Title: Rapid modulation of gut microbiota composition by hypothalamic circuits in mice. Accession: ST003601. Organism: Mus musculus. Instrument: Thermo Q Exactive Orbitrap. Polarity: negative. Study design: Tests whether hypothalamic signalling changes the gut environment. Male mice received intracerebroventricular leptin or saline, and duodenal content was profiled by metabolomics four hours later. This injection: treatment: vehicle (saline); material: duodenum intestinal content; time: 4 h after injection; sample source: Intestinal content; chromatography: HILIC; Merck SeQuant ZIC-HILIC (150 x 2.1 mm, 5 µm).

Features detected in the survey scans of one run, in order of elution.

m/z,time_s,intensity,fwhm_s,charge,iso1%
141.0319,14,2.4e4,40,-,-
90.9980,21,8.1e4,23,-,-
182.9241,21,6.2e4,48,-,-
268.0046,21,3.7e4,42,-,-
90.9809,24,1.3e5,30,-,-
183.0006,24,1.1e5,33,-,-
310.9318,24,8.9e4,45,-,-
226.9967,24,7.7e4,43,-,-
208.9349,24,5.7e4,40,-,-
110.9771,24,5.2e4,46,-,-
150.0018,24,4.0e4,26,-,-
203.9373,24,3.7e4,43,-,-
171.0674,24,3.6e4,36,-,-
166.0553,24,3.1e4,23,-,-
189.8625,24,3.0e4,36,-,-
181.9483,24,2.5e4,35,-,-
224.0414,24,1.6e4,30,-,-
312.9289,28,4.5e4,45,-,-
174.9650,28,4.2e4,43,-,-
356.1713,28,3.0e4,45,-,-
73.9708,28,2.8e4,46,-,-
167.0473,28,2.0e4,23,-,-
152.8848,34,6.4e4,39,-,-
107.9951,34,4.9e4,43,-,-
182.9962,38,2.6e5,46,-,-
229.0098,38,8.3e4,33,-,-
159.0323,38,4.0e4,48,-,-
173.0576,38,2.4e4,26,-,-
91.0072,41,5.2e5,50,-,-
126.9817,41,2.3e4,23,-,-
143.8663,41,1.9e4,20,-,-
183.0207,44,1.9e4,33,-,-
132.8691,47,8.2e5,10,-,-
351.1820,47,1.2e5,20,-,-
79.9561,47,7.7e4,20,-,-
565.2849,51,6.9e5,13,-,-
293.1787,51,4.7e5,17,-,-
333.1709,51,1.2e5,20,-,-
279.2329,54,5.9e5,33,-,-
583.2953,54,3.7e5,10,-,-
325.2387,54,2.1e5,30,-,-
281.2485,54,1.8e5,10,-,-
397.2261,54,6.9e4,17,-,-
435.2767,57,5.6e5,30,-,-
295.2281,57,4.7e5,20,-,-
375.1850,57,4.5e5,10,-,-
375.2755,57,2.9e5,14,-,-
391.1787,57,2.7e5,20,-,-
377.1981,57,2.7e5,20,-,-
407.2112,57,1.7e5,14,-,-
349.2404,57,1.7e5,20,-,-
363.1817,57,1.7e5,24,-,-
379.2136,57,1.2e5,10,-,-
365.2468,57,1.1e5,17,-,-
365.1975,57,1.1e5,17,-,-
349.1664,57,8.2e4,27,-,-
531.2973,57,4.9e4,27,-,-
91.0018,61,5.6e5,14,-,-
172.0990,61,4.9e5,17,-,-
393.1929,61,4.4e5,20,-,-
117.0571,61,3.5e5,20,-,-
187.0984,61,2.2e5,20,-,-
79.9567,61,1.4e5,10,-,-
165.0428,61,8.9e4,17,-,-
102.0206,61,8.1e4,50,-,-
79.9547,61,6.4e4,24,-,-
158.9921,61,6.4e4,24,-,-
130.0522,61,5.0e4,63,-,-
277.1227,64,6.5e5,13,1,9
515.2662,64,5.6e5,13,-,-
135.9722,64,4.0e5,13,-,-
96.0099,64,2.4e5,13,-,-
124.5756,64,1.9e5,13,-,-
90.9811,64,1.5e5,20,-,-
128.0704,64,1.4e5,10,-,-
91.0135,64,5.5e4,30,-,-
250.1449,64,2.0e4,20,-,-
313.0994,68,3.4e5,17,-,-
235.0259,68,3.3e5,10,-,-
132.0501,68,1.6e5,20,-,-
134.8959,68,1.5e5,33,-,-
315.0966,68,1.0e5,20,-,-
340.1186,71,7.2e5,17,1,10
141.9249,71,6.6e5,13,-,-
138.0209,71,6.2e5,17,-,-
185.0828,71,3.9e5,20,-,-
395.2078,71,3.6e5,13,-,-
121.0057,71,3.1e5,17,-,-
233.1551,71,2.0e5,17,1,15
381.1924,71,1.3e5,23,-,-
187.1348,71,1.2e5,13,-,-
142.9251,71,7.4e4,16,-,-
126.0210,71,6.7e4,13,-,-
156.0063,71,5.6e4,13,-,-
69.0094,71,4.1e4,20,-,-
253.1810,74,5.6e5,23,-,-
271.2276,74,3.3e5,13,-,-
281.0989,74,3.2e5,16,-,-
171.0673,74,1.8e5,13,-,-
118.0173,74,1.5e5,36,-,-
